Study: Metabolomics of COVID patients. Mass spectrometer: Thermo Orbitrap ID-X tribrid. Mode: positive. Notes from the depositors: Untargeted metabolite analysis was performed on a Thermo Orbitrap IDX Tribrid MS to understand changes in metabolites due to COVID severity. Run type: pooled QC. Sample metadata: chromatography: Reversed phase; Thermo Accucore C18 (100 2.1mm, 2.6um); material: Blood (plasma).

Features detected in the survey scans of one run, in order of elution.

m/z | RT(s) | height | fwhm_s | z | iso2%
482.3605 | 743 | 7.9e5 | 9 | 1 | -
267.1204 | 743 | 4.6e5 | 133 | - | -
209.1148 | 743 | 1.8e5 | 66 | - | -
102.0094 | 744 | 1.5e6 | 4 | - | -
221.0784 | 744 | 1.5e5 | 23 | - | -
193.0835 | 744 | 4.2e5 | 133 | - | -
267.2683 | 744 | 2.1e5 | 31 | - | -
225.0734 | 744 | 2.0e5 | 126 | - | -
183.1015 | 744 | 1.9e5 | 16 | - | -
383.2039 | 744 | 1.9e5 | 135 | - | -
135.0322 | 745 | 1.1e6 | 133 | - | -
301.1411 | 745 | 8.3e5 | 135 | - | -
68.9824 | 745 | 6.4e5 | 127 | - | -
225.1098 | 745 | 3.4e5 | 132 | - | -
136.0216 | 745 | 1.6e5 | 60 | - | -
120.1020 | 746 | 1.4e6 | 6 | - | -
123.0805 | 746 | 6.8e5 | 58 | - | -
151.0451 | 746 | 2.4e5 | 82 | - | -
211.0690 | 746 | 2.0e5 | 41 | - | -
253.1047 | 746 | 3.6e5 | 133 | - | -
247.0925 | 746 | 2.4e5 | 49 | - | -
281.0996 | 746 | 1.5e5 | 34 | - | -
265.1047 | 747 | 2.1e5 | 132 | - | -
113.0598 | 747 | 1.4e5 | 100 | - | -
70.9806 | 748 | 1.3e6 | 13 | - | -
159.1128 | 748 | 3.4e5 | 136 | - | -
107.0374 | 748 | 1.6e5 | 109 | - | -
73.0650 | 748 | 7.9e5 | 4 | - | -
223.0941 | 748 | 4.5e5 | 100 | - | -
281.0485 | 748 | 2.2e5 | 125 | - | -
119.0554 | 749 | 2.0e5 | 122 | - | -
107.9717 | 749 | 1.7e5 | 9 | - | -
104.9483 | 750 | 6.6e5 | 102 | - | -
197.0784 | 750 | 3.4e5 | 65 | - | -
289.6871 | 751 | 3.8e5 | 7 | 2 | -
282.6792 | 751 | 3.0e5 | 11 | - | -
183.1015 | 751 | 1.9e5 | 7 | - | -
546.3530 | 751 | 1.2e6 | 9 | 1 | -
173.0784 | 751 | 5.3e5 | 135 | - | -
290.6680 | 751 | 5.0e5 | 9 | 2 | -
273.6739 | 751 | 3.9e5 | 7 | - | -
154.9646 | 751 | 2.6e5 | 153 | - | -
290.6491 | 751 | 2.5e5 | 9 | 2 | -
91.9566 | 752 | 1.8e5 | 72 | - | -
367.1725 | 752 | 1.7e5 | 73 | - | -
450.3576 | 752 | 1.5e5 | 38 | - | -
120.1020 | 753 | 1.6e6 | 10 | - | -
298.6923 | 753 | 3.8e5 | 10 | 2 | -
104.1071 | 753 | 2.0e5 | 14 | - | -
291.6845 | 753 | 1.9e5 | 8 | - | -
103.0061 | 753 | 1.6e6 | 27 | - | -
255.1202 | 753 | 1.7e5 | 19 | - | -
251.0890 | 753 | 1.7e5 | 78 | - | -
311.1466 | 754 | 2.9e5 | 133 | - | -
129.0033 | 754 | 2.6e5 | 120 | - | -
291.6468 | 754 | 1.7e5 | 7 | - | -
73.0650 | 754 | 9.5e5 | 13 | - | -
86.9559 | 754 | 2.0e5 | 11 | - | -
199.0940 | 755 | 1.6e5 | 29 | - | -
88.0759 | 756 | 2.8e5 | 143 | - | -
118.9638 | 756 | 8.8e5 | 31 | - | -
279.1204 | 756 | 1.9e5 | 68 | - | -
130.9652 | 756 | 1.5e5 | 15 | - | -
237.1097 | 757 | 7.3e5 | 133 | - | -
120.0198 | 757 | 4.4e5 | 130 | - | -
536.1655 | 757 | 3.8e5 | 7 | 1 | 27
102.0915 | 757 | 2.7e5 | 139 | - | -
343.1727 | 757 | 2.3e5 | 132 | - | -
116.9482 | 758 | 1.1e6 | 3 | - | -
541.1208 | 758 | 1.7e5 | 7 | - | -
183.1015 | 759 | 1.8e5 | 9 | - | -
134.0354 | 760 | 9.5e5 | 132 | - | -
205.9877 | 760 | 3.7e5 | 134 | - | -
118.9549 | 760 | 2.1e5 | 95 | - | -
195.0991 | 761 | 2.5e5 | 89 | - | -
413.2661 | 761 | 2.4e5 | 34 | - | -
339.1414 | 761 | 2.0e5 | 64 | - | -
70.9806 | 761 | 1.8e6 | 14 | - | -
173.0288 | 761 | 1.4e5 | 31 | - | -
559.5173 | 762 | 2.3e5 | 14 | - | -
167.0679 | 762 | 1.7e5 | 50 | - | -
341.1570 | 763 | 2.5e5 | 107 | - | -
157.0835 | 763 | 1.6e5 | 76 | - | -
183.0628 | 763 | 4.1e5 | 133 | - | -
120.9593 | 763 | 3.7e5 | 153 | - | -
537.5355 | 763 | 3.4e5 | 14 | - | -
299.1466 | 763 | 2.3e5 | 135 | - | -
139.0754 | 763 | 1.9e5 | 48 | - | -
105.0398 | 764 | 9.5e5 | 40 | - | -
173.9615 | 764 | 3.2e5 | 135 | - | -
351.1778 | 764 | 1.6e5 | 30 | - | -
227.1254 | 764 | 2.1e5 | 80 | - | -
337.1623 | 764 | 1.8e5 | 19 | - | -
116.9483 | 765 | 1.1e6 | 35 | - | -
275.0435 | 765 | 4.2e5 | 115 | - | -
271.1153 | 765 | 2.2e5 | 53 | - | -
130.9653 | 765 | 1.6e5 | 7 | - | -
394.3468 | 766 | 1.9e5 | 8 | - | -
449.3601 | 766 | 1.8e5 | 8 | - | -
86.9559 | 766 | 1.8e5 | 8 | - | -
